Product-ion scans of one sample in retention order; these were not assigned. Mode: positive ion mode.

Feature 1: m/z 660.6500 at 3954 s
TRACE (0-5%) | 640.965
MINOR (5-25%) | 629.862	630.865
DOMINANT (60-100%) | 641.862	642.844

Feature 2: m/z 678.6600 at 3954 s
TRACE (0-5%) | 643.002	578.847
MINOR (5-25%) | 661.840	659.999	620.844
DOMINANT (60-100%) | 660.915

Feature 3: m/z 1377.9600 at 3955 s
MINOR (5-25%) | 720.667	1086.794	1114.214
MAJOR (25-60%) | 768.008	792.618	828.880	1145.999	324.728
DOMINANT (60-100%) | 1360.302	1301.662

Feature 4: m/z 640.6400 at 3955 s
MINOR (5-25%) | 265.044	293.188	623.881
MAJOR (25-60%) | 621.900
DOMINANT (60-100%) | 622.905

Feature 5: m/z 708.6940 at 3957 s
TRACE (0-5%) | 673.883
MINOR (5-25%) | 650.851	690.067	632.813	691.873	493.586	672.848	652.657
MAJOR (25-60%) | 439.522
DOMINANT (60-100%) | 690.909

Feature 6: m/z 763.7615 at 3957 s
TRACE (0-5%) | 578.516	111.032
MINOR (5-25%) | 185.077	186.077
DOMINANT (60-100%) | 184.073

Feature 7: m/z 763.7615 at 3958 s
MINOR (5-25%) | 729.053	707.934	185.186
MAJOR (25-60%) | 747.040	658.975	184.219
DOMINANT (60-100%) | 578.813	746.046	676.898	622.974

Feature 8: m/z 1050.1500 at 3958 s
TRACE (0-5%) | 473.349	268.299	296.330
MAJOR (25-60%) | 526.582	524.575
DOMINANT (60-100%) | 525.579

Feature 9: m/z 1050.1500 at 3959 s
TRACE (0-5%) | 527.453
MAJOR (25-60%) | 526.754
DOMINANT (60-100%) | 525.821	524.900

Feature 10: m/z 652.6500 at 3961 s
TRACE (0-5%) | 589.784	616.907	340.418	618.012
MINOR (5-25%) | 606.839	635.794	633.941
DOMINANT (60-100%) | 634.891

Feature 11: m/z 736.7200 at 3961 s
TRACE (0-5%) | 197.811	122.058
MINOR (5-25%) | 185.076	186.077	708.395	509.229	224.988	682.848	539.455
DOMINANT (60-100%) | 184.073

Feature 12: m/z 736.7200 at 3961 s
MINOR (5-25%) | 660.970	184.157	674.009	465.661	520.709	549.927
MAJOR (25-60%) | 678.907
DOMINANT (60-100%) | 718.750	719.903	701.901

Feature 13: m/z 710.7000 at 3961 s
TRACE (0-5%) | 653.506	179.809	549.625	545.528	302.852	549.553
MINOR (5-25%) | 598.445	597.448	692.691
DOMINANT (60-100%) | 654.506

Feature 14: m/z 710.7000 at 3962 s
TRACE (0-5%) | 634.925	647.831
MINOR (5-25%) | 652.829	691.930	693.902	440.677	674.874
MAJOR (25-60%) | 692.980	653.785
DOMINANT (60-100%) | 654.798

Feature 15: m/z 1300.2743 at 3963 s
MAJOR (25-60%) | 672.805	1226.451
DOMINANT (60-100%) | 738.716	1268.185	993.625	1051.382	528.694	1250.417	676.020	1256.026

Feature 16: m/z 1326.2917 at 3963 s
MINOR (5-25%) | 751.061	1209.139	1282.127	1310.188	718.714
MAJOR (25-60%) | 740.084	1267.252	1039.635
DOMINANT (60-100%) | 724.860	1309.419

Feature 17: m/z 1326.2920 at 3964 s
MAJOR (25-60%) | 738.759	794.840	669.668	1266.693	1212.326	859.000	607.883	675.102	924.504
DOMINANT (60-100%) | 1308.621

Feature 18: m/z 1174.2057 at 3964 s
MINOR (5-25%) | 1142.224	1156.141	597.683	568.459	569.674	571.601	921.799	1157.164	539.655
DOMINANT (60-100%) | 650.907

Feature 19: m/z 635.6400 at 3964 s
MINOR (5-25%) | 283.281	284.285	267.278	253.271	282.278	617.636	252.268
MAJOR (25-60%) | 264.268
DOMINANT (60-100%) | 265.271	266.274

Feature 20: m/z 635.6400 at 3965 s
TRACE (0-5%) | 604.901	618.766
MINOR (5-25%) | 605.908	615.961
MAJOR (25-60%) | 616.923
DOMINANT (60-100%) | 617.878

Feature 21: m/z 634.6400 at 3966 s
TRACE (0-5%) | 603.888	614.908
MINOR (5-25%) | 604.858
MAJOR (25-60%) | 615.904
DOMINANT (60-100%) | 616.871

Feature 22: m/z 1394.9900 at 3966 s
MAJOR (25-60%) | 1318.739	847.709	808.907	872.129	1298.432	669.997	1376.593	1377.589	848.989
DOMINANT (60-100%) | 871.362

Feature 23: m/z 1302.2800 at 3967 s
MAJOR (25-60%) | 1272.828	741.795	1020.282	1270.934	964.256	1281.237	1242.403	1148.141	1140.282
DOMINANT (60-100%) | 1284.502

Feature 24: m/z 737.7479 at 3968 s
TRACE (0-5%) | 679.044
MINOR (5-25%) | 682.842	721.885	703.906	651.955	680.913	703.236	679.807	651.200
DOMINANT (60-100%) | 720.916

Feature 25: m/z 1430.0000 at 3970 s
MAJOR (25-60%) | 1412.778	854.763	1411.809	1355.916	741.321	869.704	1372.004
DOMINANT (60-100%) | 853.757	852.901	851.846

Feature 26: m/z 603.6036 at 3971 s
MINOR (5-25%) | 449.693	463.683	519.729	477.669	505.765	547.838	567.828	533.863	529.728
DOMINANT (60-100%) | 585.847

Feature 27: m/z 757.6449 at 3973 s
MINOR (5-25%) | 738.976	644.858	364.321	698.959	617.090	740.826	657.985	722.073
DOMINANT (60-100%) | 740.070	699.919

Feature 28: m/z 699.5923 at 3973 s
TRACE (0-5%) | 376.432	385.456
MINOR (5-25%) | 375.423	358.407	269.328
MAJOR (25-60%) | 681.772	357.389	430.452	682.819
DOMINANT (60-100%) | 429.456

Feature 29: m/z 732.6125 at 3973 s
TRACE (0-5%) | 97.101
MINOR (5-25%) | 102.985	193.016
DOMINANT (60-100%) | 184.073	120.995

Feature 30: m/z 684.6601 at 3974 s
TRACE (0-5%) | 667.775	649.980	552.827	265.229
MINOR (5-25%) | 654.899	468.473	429.271	666.066
DOMINANT (60-100%) | 666.906

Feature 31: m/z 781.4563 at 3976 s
TRACE (0-5%) | 725.868	721.795	406.207	408.405	722.679	391.473
MINOR (5-25%) | 762.875	390.463
MAJOR (25-60%) | 340.152
DOMINANT (60-100%) | 764.416

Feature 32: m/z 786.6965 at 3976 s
TRACE (0-5%) | 397.653	769.996
MINOR (5-25%) | 768.020	390.419	645.857
MAJOR (25-60%) | 364.431	769.028	392.458	699.812
DOMINANT (60-100%) | 184.120

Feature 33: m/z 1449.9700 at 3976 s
MINOR (5-25%) | 877.740	847.717	603.723	573.702	903.687	857.742
MAJOR (25-60%) | 575.694	601.684
DOMINANT (60-100%) | 849.668	875.740

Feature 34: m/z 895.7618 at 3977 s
MINOR (5-25%) | 526.777	613.794	615.806	756.003	784.017	734.039
MAJOR (25-60%) | 524.761	878.120	184.120
DOMINANT (60-100%) | 525.760

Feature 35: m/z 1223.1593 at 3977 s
TRACE (0-5%) | 458.675	701.051	613.783	636.719	862.199
MINOR (5-25%) | 1206.479	637.592	663.765	622.847
DOMINANT (60-100%) | 621.613

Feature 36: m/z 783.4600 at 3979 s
TRACE (0-5%) | 737.927	727.889
MINOR (5-25%) | 765.322	342.245	723.779	340.067	341.115	724.771
DOMINANT (60-100%) | 407.497	766.581

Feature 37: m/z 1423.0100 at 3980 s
MINOR (5-25%) | 876.866	573.799	875.903
MAJOR (25-60%) | 850.750	575.805	822.895	574.759
DOMINANT (60-100%) | 847.746	848.711	849.720

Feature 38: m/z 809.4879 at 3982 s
MINOR (5-25%) | 711.856	626.826	552.691	792.862	536.678
MAJOR (25-60%) | 792.042	791.137	749.667
DOMINANT (60-100%) | 750.839	753.905

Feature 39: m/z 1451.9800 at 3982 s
MINOR (5-25%) | 602.521	576.503	575.500	601.516	603.525	256.958	574.489	577.506	95.085
DOMINANT (60-100%) | 274.969

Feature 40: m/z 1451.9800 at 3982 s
MAJOR (25-60%) | 877.745	602.758	576.725	575.727	601.729	851.720
DOMINANT (60-100%) | 876.745	850.745	849.751	875.772

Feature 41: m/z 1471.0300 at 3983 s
MAJOR (25-60%) | 601.769	878.762	879.735	1186.620
DOMINANT (60-100%) | 876.821	871.863	877.705	1453.531	893.838	869.086

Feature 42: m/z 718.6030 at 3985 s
TRACE (0-5%) | 95.085	109.101	296.333
MINOR (5-25%) | 577.517
DOMINANT (60-100%) | 524.575	184.073

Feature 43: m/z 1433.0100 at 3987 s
MAJOR (25-60%) | 886.786	1161.487	1425.214	1369.938	1388.834	1129.173	987.288	806.846	858.505
DOMINANT (60-100%) | 1415.411

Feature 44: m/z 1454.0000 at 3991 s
MAJOR (25-60%) | 849.813	879.781	876.826	852.762	603.785	577.800
DOMINANT (60-100%) | 877.791	851.817	850.733	878.781

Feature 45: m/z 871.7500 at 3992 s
TRACE (0-5%) | 559.723	589.737	186.123	577.837
MINOR (5-25%) | 615.706	185.137	686.813	853.092
MAJOR (25-60%) | 854.044
DOMINANT (60-100%) | 184.172

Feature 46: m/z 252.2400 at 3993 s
TRACE (0-5%) | 192.239
MINOR (5-25%) | 154.022
MAJOR (25-60%) | 180.859
DOMINANT (60-100%) | 153.193	140.185

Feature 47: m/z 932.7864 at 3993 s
TRACE (0-5%) | 95.085	109.101	135.115	100.112	124.999	798.064	121.101	441.511	348.405
DOMINANT (60-100%) | 184.073

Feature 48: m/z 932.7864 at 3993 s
MINOR (5-25%) | 577.649	916.113	914.323	633.767
MAJOR (25-60%) | 915.139	615.785	603.696	880.093
DOMINANT (60-100%) | 898.031	882.008

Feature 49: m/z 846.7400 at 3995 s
TRACE (0-5%) | 295.200	660.852	221.116	369.317	829.889
MINOR (5-25%) | 185.112	828.283
MAJOR (25-60%) | 828.994
DOMINANT (60-100%) | 184.116	661.901

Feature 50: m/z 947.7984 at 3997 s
TRACE (0-5%) | 577.760
MINOR (5-25%) | 929.291	931.005	889.788	912.238	846.065	884.138	872.048	885.125
DOMINANT (60-100%) | 930.125

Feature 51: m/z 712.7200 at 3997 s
MAJOR (25-60%) | 468.673	469.678	522.713	550.719
DOMINANT (60-100%) | 694.901	551.689	656.732	523.689	466.571	695.844

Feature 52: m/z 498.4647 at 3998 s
DOMINANT (60-100%) | 339.616

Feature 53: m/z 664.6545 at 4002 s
TRACE (0-5%) | 551.649	628.880	604.728
MINOR (5-25%) | 647.889	629.855	552.564	646.312	607.682
DOMINANT (60-100%) | 646.930	608.628

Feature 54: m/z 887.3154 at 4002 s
MINOR (5-25%) | 589.638	617.817	800.886	563.696
MAJOR (25-60%) | 775.101	872.069	531.744	577.779
DOMINANT (60-100%) | 870.025	871.035

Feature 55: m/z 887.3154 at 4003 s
MINOR (5-25%) | 871.009	587.806	549.820	575.748	852.069	828.541	184.186
MAJOR (25-60%) | 827.366
DOMINANT (60-100%) | 870.100	869.106

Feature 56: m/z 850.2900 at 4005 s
MAJOR (25-60%) | 227.038	239.094	223.079	222.084	274.969	299.061	226.042
DOMINANT (60-100%) | 221.084	225.042	149.044

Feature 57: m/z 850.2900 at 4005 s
MAJOR (25-60%) | 295.150	833.480	372.265
DOMINANT (60-100%) | 371.250	297.200	575.679	221.149	576.668	370.266	223.199

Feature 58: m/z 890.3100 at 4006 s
MINOR (5-25%) | 590.721	831.848	563.741	855.084	601.664	617.793	618.770	853.959
MAJOR (25-60%) | 872.037
DOMINANT (60-100%) | 873.032

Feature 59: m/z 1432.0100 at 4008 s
MAJOR (25-60%) | 576.617	1255.007	849.977	1279.311	907.595	855.988
DOMINANT (60-100%) | 1414.464	1064.178	1319.564	1413.182

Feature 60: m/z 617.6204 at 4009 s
MINOR (5-25%) | 477.779	435.663	561.806	547.845	581.874	571.887	505.771	533.837	519.781
DOMINANT (60-100%) | 599.855

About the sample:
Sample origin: Homo sapiens
Acquired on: LTQ Orbitrap Velos
Preparation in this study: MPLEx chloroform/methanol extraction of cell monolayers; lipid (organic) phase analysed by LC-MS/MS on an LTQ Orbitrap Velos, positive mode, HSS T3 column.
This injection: material: primary human airway epithelial cells; time: 36 h; treatment: icMERS-CoV infection; method: lipidomics LC-MS/MS positive mode, HSS T3 column, LTQ Orbitrap Velos
Project: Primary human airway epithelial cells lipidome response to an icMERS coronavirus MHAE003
